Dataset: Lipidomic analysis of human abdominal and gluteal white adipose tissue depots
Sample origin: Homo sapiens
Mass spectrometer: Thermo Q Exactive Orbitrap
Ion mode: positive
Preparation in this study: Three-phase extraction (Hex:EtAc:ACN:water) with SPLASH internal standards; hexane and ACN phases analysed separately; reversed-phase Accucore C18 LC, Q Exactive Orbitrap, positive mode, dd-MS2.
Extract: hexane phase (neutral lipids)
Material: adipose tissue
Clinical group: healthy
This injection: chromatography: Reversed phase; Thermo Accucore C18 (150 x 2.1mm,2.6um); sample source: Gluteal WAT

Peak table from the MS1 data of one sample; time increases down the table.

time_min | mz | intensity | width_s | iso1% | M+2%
0.32 | 864.8030 | 2.6e4 | 24 | - | -
0.32 | 452.2349 | 2.3e4 | 24 | - | -
0.36 | 368.2647 | 2.4e4 | 16 | - | -
0.40 | 363.8309 | 3.0e4 | 13 | - | -
0.40 | 421.2911 | 2.5e4 | 19 | - | -
0.45 | 499.8463 | 2.9e4 | 27 | - | -
0.49 | 331.0027 | 2.6e4 | 27 | - | -
0.49 | 322.8262 | 2.5e4 | 13 | - | -
0.49 | 779.6596 | 2.5e4 | 13 | - | -
0.58 | 711.5059 | 3.3e4 | 13 | - | -
0.63 | 667.4801 | 3.6e4 | 29 | 91 | -
0.71 | 659.7512 | 1.8e5 | 13 | - | -
0.76 | 520.3336 | 7.6e5 | 8 | - | -
0.76 | 316.2121 | 7.6e5 | 11 | - | -
0.76 | 564.3598 | 4.2e5 | 8 | - | -
0.76 | 430.9145 | 3.1e5 | 16 | - | -
0.76 | 362.9266 | 2.9e5 | 11 | - | -
0.76 | 608.3864 | 2.3e5 | 13 | - | -
0.76 | 652.4131 | 1.8e5 | 11 | - | -
0.76 | 447.9046 | 1.4e5 | 11 | - | -
0.76 | 294.9394 | 7.5e4 | 13 | - | -
0.80 | 327.2017 | 1.5e6 | 13 | - | -
0.80 | 284.2072 | 1.4e6 | 8 | - | -
0.80 | 476.3073 | 1.3e6 | 11 | - | -
0.80 | 273.1370 | 1.1e6 | 8 | - | -
0.80 | 284.1875 | 2.0e5 | 8 | - | -
0.80 | 330.2279 | 1.3e5 | 13 | - | -
0.80 | 368.8832 | 9.3e4 | 16 | - | -
0.85 | 342.2129 | 1.3e6 | 11 | 14 | 23
0.85 | 298.1866 | 1.2e6 | 11 | - | -
0.85 | 386.2392 | 1.0e6 | 11 | - | -
0.85 | 262.2190 | 9.1e5 | 8 | - | -
0.85 | 262.2382 | 9.0e5 | 16 | - | -
0.85 | 312.2022 | 7.4e5 | 8 | - | -
0.85 | 273.1677 | 5.2e5 | 14 | - | -
0.85 | 341.2288 | 4.9e5 | 8 | - | -
0.85 | 328.2335 | 4.6e5 | 11 | - | -
0.85 | 430.2656 | 4.0e5 | 11 | - | -
0.85 | 400.2548 | 3.3e5 | 8 | - | -
0.85 | 298.2229 | 2.6e5 | 8 | - | -
